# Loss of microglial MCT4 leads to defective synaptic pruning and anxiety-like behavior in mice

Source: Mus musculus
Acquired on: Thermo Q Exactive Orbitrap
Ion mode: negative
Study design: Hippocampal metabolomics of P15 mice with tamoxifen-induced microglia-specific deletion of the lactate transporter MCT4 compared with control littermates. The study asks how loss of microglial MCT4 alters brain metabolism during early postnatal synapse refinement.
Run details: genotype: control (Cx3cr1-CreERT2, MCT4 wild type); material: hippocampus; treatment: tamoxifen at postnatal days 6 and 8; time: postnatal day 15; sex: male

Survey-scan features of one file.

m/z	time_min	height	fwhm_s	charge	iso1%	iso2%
225.185	2.36	5.9e4	3	1	15	-
447.236	2.36	6.7e3	9	-	-	-
219.175	2.37	9.5e3	4	-	-	-
93.008	2.38	9.7e4	2	-	-	-
108.019	2.38	8.7e4	3	-	-	-
116.024	2.38	7.7e4	2	-	-	-
117.019	2.38	5.6e4	2	-	-	-
118.003	2.38	4.7e4	6	-	-	-
69.008	2.38	3.8e4	2	-	-	-
80.000	2.38	3.6e4	5	-	-	-
100.998	2.38	3.5e4	3	-	-	-
94.003	2.38	3.5e4	2	-	-	-
102.008	2.38	3.4e4	2	-	-	-
132.019	2.38	3.3e4	5	-	-	-
66.008	2.38	3.2e4	2	-	-	-
103.016	2.38	3.0e4	2	-	-	-
97.003	2.38	2.8e4	3	-	-	-
107.011	2.38	2.6e4	2	-	-	-
65.997	2.38	2.5e4	2	-	-	-
89.013	2.38	2.4e4	2	-	-	-
769.502	2.38	2.4e4	4	1	53	-
109.003	2.38	2.0e4	4	-	-	-
123.030	2.38	1.8e4	4	-	-	-
461.290	2.38	1.8e4	3	-	-	-
121.998	2.38	1.7e4	2	-	-	-
789.503	2.38	1.5e4	4	-	-	-
807.518	2.38	1.4e4	6	-	-	-
79.016	2.38	1.3e4	4	-	-	-
133.998	2.38	1.2e4	14	-	-	-
131.011	2.38	9.9e3	10	-	-	-
162.030	2.38	8.1e3	10	-	-	-
158.010	2.38	7.8e3	11	-	-	-
795.517	2.38	6.9e3	5	-	-	-
72.991	2.38	5.3e3	5	-	-	-
148.033	2.38	5.0e3	5	-	-	-
100.002	2.38	4.7e3	11	-	-	-
301.217	2.39	5.2e4	1	-	-	-
125.899	2.39	6.6e3	8	-	-	-
524.277	2.40	4.0e4	4	1	37	-
165.040	2.40	1.3e4	3	-	-	-
289.129	2.40	5.2e3	13	-	-	-
151.039	2.40	5.0e3	12	-	-	-
140.045	2.40	4.7e3	6	-	-	-
139.039	2.40	4.4e3	5	-	-	-
138.018	2.40	4.2e3	15	-	-	-
255.233	2.41	4.0e4	25	-	-	-
251.201	2.41	2.3e4	2	-	-	-
373.277	2.41	1.2e4	43	-	-	-
792.545	2.41	1.2e4	16	-	-	-
144.030	2.41	8.6e3	7	-	-	-
808.520	2.41	8.1e3	5	-	-	-
184.025	2.41	7.8e3	10	-	-	-
149.009	2.41	7.1e3	10	-	-	-
190.072	2.41	6.8e3	5	-	-	-
195.041	2.41	6.8e3	11	-	-	-
226.996	2.41	6.2e3	26	-	-	-
156.990	2.41	5.5e3	19	-	-	-
96.019	2.41	5.3e3	4	-	-	-
315.145	2.41	5.0e3	11	-	-	-
135.055	2.41	4.9e3	15	-	-	-
227.092	2.41	4.8e3	34	-	-	-
189.041	2.41	4.8e3	5	-	-	-
276.029	2.41	4.8e3	10	-	-	-
216.088	2.41	4.8e3	12	-	-	-
236.971	2.41	4.6e3	4	-	-	-
111.007	2.41	4.6e3	26	-	-	-
158.054	2.41	4.5e3	5	-	-	-
541.333	2.41	4.4e3	4	-	-	-
129.044	2.41	4.4e3	7	-	-	-
120.019	2.41	7.3e4	5	-	-	-
147.030	2.41	6.4e4	5	-	-	-
788.523	2.41	5.1e4	22	-	-	-
437.290	2.41	3.6e4	2	-	-	-
159.030	2.41	3.0e4	6	-	-	-
133.014	2.41	2.8e4	10	-	-	-
170.046	2.41	2.5e4	9	-	-	-
155.035	2.41	2.5e4	6	-	-	-
143.035	2.41	2.5e4	5	-	-	-
146.035	2.41	2.2e4	5	-	-	-
144.019	2.41	2.0e4	6	-	-	-
119.024	2.41	1.9e4	5	-	-	-
156.030	2.41	1.8e4	11	-	-	-
142.015	2.41	1.7e4	14	-	-	-
465.306	2.41	1.6e4	44	-	-	-
146.046	2.41	1.3e4	5	-	-	-
480.309	2.41	1.1e4	12	-	-	-
157.014	2.41	1.1e4	11	-	-	-
198.041	2.41	1.1e4	10	-	-	-
140.024	2.41	9.6e3	10	-	-	-
132.030	2.41	8.9e3	10	-	-	-
197.057	2.41	7.9e3	14	-	-	-
166.015	2.41	7.8e3	10	-	-	-
169.014	2.41	7.5e3	10	-	-	-
530.301	2.41	6.9e3	25	-	-	-
160.014	2.41	6.9e3	5	-	-	-
347.262	2.41	6.7e3	36	-	-	-
470.286	2.41	5.9e3	14	-	-	-
129.032	2.41	5.7e3	10	-	-	-
152.045	2.41	5.6e3	8	-	-	-
154.027	2.41	5.2e3	8	-	-	-
197.046	2.41	5.1e3	12	-	-	-
185.057	2.41	4.9e3	6	-	-	-
174.030	2.41	4.8e3	2	-	-	-
271.118	2.41	4.1e3	11	-	-	-
213.185	2.42	6.0e4	2	-	-	-
554.345	2.42	2.8e4	20	1	34	-
451.291	2.42	8.6e3	19	-	-	-
143.106	2.42	5.8e3	12	-	-	-
125.059	2.42	5.4e3	22	-	-	-
187.073	2.42	4.8e3	4	-	-	-
468.233	2.42	4.4e3	4	-	-	-
121.059	2.42	4.4e3	3	-	-	-
97.064	2.42	4.3e3	31	-	-	-
859.529	2.42	4.2e3	3	-	-	-
224.093	2.42	4.0e3	8	-	-	-
187.096	2.43	2.2e4	2	-	-	-
750.534	2.43	4.4e3	15	-	-	-
330.290	2.43	4.2e3	11	-	-	-
790.538	2.44	6.7e4	36	1	52	-
552.272	2.44	4.0e4	3	1	30	-
763.511	2.44	2.6e4	18	-	-	-
540.330	2.44	1.0e4	20	-	-	-
125.023	2.44	8.9e3	32	-	-	-
622.541	2.44	5.0e3	8	-	-	-
598.497	2.44	4.5e3	5	-	-	-
437.290	2.45	2.9e4	2	1	25	-
251.201	2.46	3.5e4	2	-	-	-
869.554	2.46	4.4e3	2	-	-	-
657.528	2.47	1.0e5	2	1	48	-
363.209	2.47	8.7e4	2	-	-	-
277.217	2.47	8.6e4	3	1	19	-
171.101	2.47	4.8e4	2	-	-	-
98.395	2.47	9.7e3	5	-	-	-
843.537	2.47	3.9e3	3	-	-	-
239.201	2.48	2.8e4	3	-	-	-
119.035	2.48	1.2e4	4	-	-	-
243.087	2.48	3.9e3	6	-	-	-
500.278	2.49	4.0e4	4	1	29	-
157.086	2.49	1.9e4	2	-	-	-
171.138	2.49	1.1e4	2	-	-	-
125.898	2.49	6.3e3	6	-	-	-
389.267	2.49	4.8e3	6	-	-	-
524.278	2.50	8.3e4	4	1	35	-
98.396	2.50	3.6e4	3	-	-	-
98.508	2.50	1.6e4	4	-	-	-
771.516	2.50	6.7e3	6	-	-	-
116.933	2.50	6.6e3	11	-	-	-
137.023	2.50	5.3e3	8	-	-	-
845.609	2.50	5.0e3	7	-	-	-
701.536	2.50	4.7e3	4	-	-	-
213.076	2.50	4.0e3	10	-	-	-
240.076	2.50	3.9e3	7	-	-	-
106.036	2.51	6.1e3	2	-	-	-
146.023	2.51	4.5e3	4	-	-	-
315.145	2.51	4.1e3	4	-	-	-
156.000	2.52	4.2e3	5	-	-	-
298.156	2.52	3.9e3	7	-	-	-
462.351	2.52	3.6e3	7	-	-	-
528.273	2.52	1.8e4	2	1	29	-
119.035	2.52	1.4e4	3	-	-	-
199.097	2.52	4.2e3	7	-	-	-
243.123	2.52	3.8e3	10	-	-	-
377.299	2.53	3.8e4	59	-	-	-
375.318	2.53	1.1e4	61	-	-	-
527.253	2.53	8.5e3	12	-	-	-
804.575	2.53	5.1e3	4	-	-	-
816.576	2.53	3.9e3	5	-	-	-
509.260	2.54	3.7e3	5	-	-	-
125.899	2.55	8.6e3	4	-	-	-
115.002	2.55	5.9e3	26	-	-	-
369.258	2.55	5.2e3	3	-	-	-
789.528	2.56	2.4e4	18	-	-	-
129.091	2.56	4.4e3	9	-	-	-
399.220	2.56	1.0e5	2	1	23	-
764.523	2.56	8.1e4	17	1	43	15
711.505	2.56	5.7e4	2	1	48	-
762.507	2.56	5.4e4	18	-	-	-
75.808	2.56	2.8e4	2	-	-	-
738.508	2.56	2.7e4	25	1	51	-
777.625	2.56	2.6e4	2	-	-	-
349.238	2.56	1.7e4	2	-	-	-
323.189	2.56	1.6e4	2	-	-	-
429.213	2.56	1.3e4	3	-	-	-
385.236	2.56	1.2e4	2	-	-	-
786.507	2.56	1.1e4	11	1	41	-
882.528	2.56	8.9e3	11	-	-	-
299.259	2.56	8.5e3	2	-	-	-
537.383	2.56	7.0e3	9	-	-	-
213.149	2.56	5.4e3	18	-	-	-
375.313	2.56	4.8e3	11	-	-	-
590.338	2.56	4.1e3	3	-	-	-
442.265	2.56	4.0e3	3	-	-	-
317.124	2.56	4.0e3	4	-	-	-
128.034	2.57	1.8e4	18	-	-	-
154.027	2.57	6.9e3	3	-	-	-
128.010	2.57	6.6e3	4	-	-	-
835.532	2.57	5.1e3	16	-	-	-
187.073	2.57	4.5e3	7	-	-	-
160.934	2.57	4.4e3	13	-	-	-
879.500	2.57	3.8e3	2	-	-	-
242.985	2.58	7.9e3	25	-	-	-
136.990	2.58	3.7e3	9	-	-	-
89.013	2.59	1.8e4	4	-	-	-
125.899	2.59	6.7e3	4	-	-	-
223.073	2.59	5.3e3	7	-	-	-
122.034	2.60	8.2e4	10	-	-	-
93.008	2.60	7.7e4	4	-	-	-
108.019	2.60	7.6e4	3	-	-	-
120.019	2.60	7.0e4	4	-	-	-
116.024	2.60	5.0e4	4	-	-	-
118.003	2.60	4.2e4	4	-	-	-
104.024	2.60	3.6e4	4	-	-	-
69.008	2.60	3.2e4	4	-	-	-
97.003	2.60	2.9e4	4	-	-	-
94.003	2.60	2.6e4	3	-	-	-
80.000	2.60	2.6e4	4	-	-	-
66.008	2.60	2.6e4	6	-	-	-
102.008	2.60	2.3e4	4	-	-	-
65.997	2.60	2.0e4	4	-	-	-
119.024	2.60	1.9e4	4	-	-	-
103.016	2.60	1.9e4	4	-	-	-
107.011	2.60	1.8e4	4	-	-	-
109.003	2.60	1.7e4	3	-	-	-
98.023	2.60	1.7e4	4	-	-	-
123.019	2.60	1.3e4	9	-	-	-
121.998	2.60	1.3e4	3	-	-	-
96.008	2.60	1.3e4	4	-	-	-
150.030	2.60	1.1e4	4	-	-	-
148.025	2.60	5.4e3	8	-	-	-
349.205	2.60	1.8e4	4	-	-	-
299.223	2.60	6.9e3	3	-	-	-
178.061	2.60	6.2e3	8	-	-	-
190.036	2.60	6.0e3	6	-	-	-
72.991	2.60	5.5e3	13	-	-	-
500.278	2.61	7.4e4	5	1	27	-
661.490	2.61	4.8e3	2	-	-	-
583.512	2.62	5.5e4	4	1	49	-
301.217	2.62	1.1e4	3	-	-	-
116.933	2.64	6.5e3	7	-	-	-
116.924	2.64	6.5e3	4	-	-	-
797.533	2.65	1.9e4	4	1	52	-
119.035	2.65	1.8e4	10	-	-	-
79.016	2.65	9.1e3	11	-	-	-
144.030	2.65	8.9e3	9	-	-	-
82.016	2.65	8.8e3	10	-	-	-
160.014	2.65	6.0e3	15	-	-	-
98.011	2.66	7.7e3	13	-	-	-
609.528	2.66	7.5e4	2	1	43	-
375.274	2.66	2.9e4	4	-	-	-
367.244	2.66	1.7e4	2	-	-	-
125.899	2.66	9.3e3	8	-	-	-
165.018	2.66	4.1e3	14	-	-	-
223.097	2.66	3.6e3	4	-	-	-
128.011	2.67	1.1e4	7	-	-	-
311.295	2.67	6.7e3	4	-	-	-
147.030	2.68	8.8e4	4	-	-	-
124.014	2.68	6.8e4	5	-	-	-
141.019	2.68	5.2e4	5	-	-	-
100.998	2.68	3.8e4	3	-	-	-
132.019	2.68	3.8e4	4	-	-	-
133.014	2.68	3.7e4	4	-	-	-
159.030	2.68	3.6e4	6	-	-	-
155.035	2.68	2.9e4	11	-	-	-
170.046	2.68	2.9e4	4	-	-	-
103.016	2.68	2.5e4	4	-	-	-
144.019	2.68	2.5e4	4	-	-	-
123.030	2.68	2.3e4	3	-	-	-
156.030	2.68	2.2e4	4	-	-	-
174.041	2.68	2.0e4	4	-	-	-
142.015	2.68	1.9e4	9	-	-	-
133.998	2.68	1.7e4	13	-	-	-
149.009	2.68	1.0e4	10	-	-	-
185.046	2.68	9.6e3	10	-	-	-
158.010	2.68	9.1e3	8	-	-	-
197.057	2.68	8.8e3	10	-	-	-
140.024	2.68	8.6e3	9	-	-	-
195.042	2.68	7.7e3	8	-	-	-
128.024	2.68	7.6e3	10	-	-	-
183.030	2.68	7.6e3	12	-	-	-
104.011	2.68	7.5e3	10	-	-	-
194.046	2.68	7.5e3	8	-	-	-
161.009	2.68	7.5e3	9	-	-	-
177.041	2.68	6.9e3	15	-	-	-
96.019	2.68	6.9e3	8	-	-	-
129.032	2.68	6.8e3	11	-	-	-
114.008	2.68	6.6e3	12	-	-	-
209.057	2.68	6.4e3	9	-	-	-
132.006	2.68	6.4e3	8	-	-	-
183.041	2.68	6.2e3	8	-	-	-
105.032	2.68	6.2e3	5	-	-	-
169.014	2.68	6.1e3	9	-	-	-
133.059	2.68	5.9e3	6	-	-	-
213.052	2.68	5.7e3	8	-	-	-
169.038	2.68	5.7e3	5	-	-	-
181.051	2.68	5.5e3	13	-	-	-
174.030	2.68	5.4e3	7	-	-	-
187.025	2.68	5.4e3	7	-	-	-
108.038	2.68	4.0e3	4	-	-	-
152.045	2.68	3.9e3	3	-	-	-
113.034	2.68	3.6e3	5	-	-	-
301.129	2.69	4.3e3	7	-	-	-
700.527	2.69	3.9e3	11	-	-	-
415.306	2.70	2.4e4	2	-	-	-
391.262	2.70	9.5e3	2	-	-	-
135.055	2.70	4.2e3	2	-	-	-
810.506	2.71	1.6e4	11	1	59	-
362.283	2.71	4.6e3	2	-	-	-
818.591	2.72	1.1e4	43	-	-	-
834.528	2.72	6.9e3	16	-	-	-
590.338	2.72	5.8e3	17	-	-	-
878.496	2.72	5.2e3	11	-	-	-
134.864	2.72	4.7e3	2	-	-	-
776.545	2.72	4.4e3	11	-	-	-
470.286	2.72	4.3e3	4	-	-	-
235.973	2.72	3.9e3	7	-	-	-
390.291	2.73	1.3e4	3	-	-	-
365.247	2.74	4.6e4	2	-	-	-
390.299	2.74	3.6e4	4	-	-	-
375.274	2.74	3.1e4	2	-	-	-
635.543	2.74	2.1e4	2	-	-	-
571.512	2.74	1.8e4	3	-	-	-
367.244	2.74	1.6e4	2	-	-	-
794.545	2.74	4.7e3	14	-	-	-
259.118	2.74	4.2e3	16	-	-	-
140.024	2.76	5.8e3	5	-	-	-
221.081	2.77	4.9e3	5	-	-	-
389.330	2.78	2.5e4	5	-	-	-
391.262	2.78	1.2e4	2	-	-	-
243.123	2.78	3.9e3	4	-	-	-
747.517	2.78	7.9e4	9	-	-	-
135.893	2.78	7.6e4	4	-	-	-
267.233	2.78	7.5e4	4	1	19	-
389.335	2.78	4.7e4	70	-	-	-
552.273	2.78	4.4e4	6	1	35	-
121.028	2.78	4.0e4	15	-	-	-
415.306	2.78	3.8e4	3	-	-	-
132.899	2.78	3.3e4	4	-	-	-
180.033	2.78	2.5e4	15	-	-	-
137.890	2.78	2.2e4	4	-	-	-
389.275	2.78	1.6e4	38	-	-	-
125.899	2.78	1.3e4	4	-	-	-
389.350	2.78	8.3e3	47	-	-	-
106.043	2.78	8.1e3	2	-	-	-
241.108	2.78	7.1e3	20	-	-	-
132.953	2.78	6.1e3	18	-	-	-
750.533	2.78	5.9e3	15	-	-	-
169.014	2.78	5.5e3	4	-	-	-
112.014	2.78	5.3e3	6	-	-	-
115.075	2.78	5.3e3	24	-	-	-
213.076	2.78	5.3e3	15	-	-	-
298.156	2.78	4.8e3	14	-	-	-
199.036	2.78	4.7e3	10	-	-	-
289.129	2.78	4.4e3	16	-	-	-
148.025	2.78	4.3e3	5	-	-	-
680.549	2.78	4.2e3	3	-	-	-
362.283	2.78	4.2e3	3	-	-	-
327.180	2.78	4.0e3	2	-	-	-
125.059	2.78	3.9e3	10	-	-	-
369.267	2.78	3.6e3	5	-	-	-
844.606	2.79	8.6e3	9	-	-	-
819.594	2.79	7.2e3	3	-	-	-
194.905	2.79	7.1e3	7	-	-	-
359.171	2.79	5.9e3	17	-	-	-
539.325	2.79	5.7e3	4	-	-	-
138.889	2.79	5.2e3	16	-	-	-
156.997	2.79	4.5e3	7	-	-	-
213.149	2.79	4.4e3	4	-	-	-
271.119	2.79	4.1e3	15	-	-	-
149.993	2.79	4.1e3	4	-	-	-
375.261	2.79	3.9e3	4	-	-	-
390.285	2.80	1.1e4	21	-	-	-
172.957	2.80	7.5e3	13	-	-	-
237.098	2.80	4.6e3	17	-	-	-
155.070	2.80	4.5e3	25	-	-	-
135.044	2.83	4.1e3	6	-	-	-
661.559	2.83	3.4e4	2	-	-	-
367.242	2.83	2.1e4	2	-	-	-
580.360	2.83	1.1e4	13	-	-	-
526.294	2.83	4.9e3	4	-	-	-
221.066	2.83	4.7e3	4	-	-	-
161.912	2.84	8.1e3	30	-	-	-
845.608	2.84	4.8e3	10	-	-	-
835.531	2.84	4.6e3	8	-	-	-
221.081	2.85	4.0e3	3	-	-	-
240.076	2.86	6.3e3	22	-	-	-
125.899	2.86	5.9e3	5	-	-	-
242.220	2.86	5.7e3	5	-	-	-
804.574	2.86	5.0e3	19	-	-	-
487.378	2.86	5.0e3	3	-	-	-
127.896	2.86	3.7e3	3	-	-	-
94.003	2.87	2.7e4	3	-	-	-
102.008	2.87	2.4e4	3	-	-	-
341.269	2.87	1.1e4	3	-	-	-
579.357	2.87	1.0e4	45	-	-	-
156.000	2.87	6.0e3	20	-	-	-
369.258	2.87	5.4e3	19	-	-	-
99.044	2.87	5.1e3	38	-	-	-
391.287	2.88	7.0e3	6	-	-	-
701.536	2.88	6.0e3	5	-	-	-
740.521	2.90	7.9e3	26	-	-	-
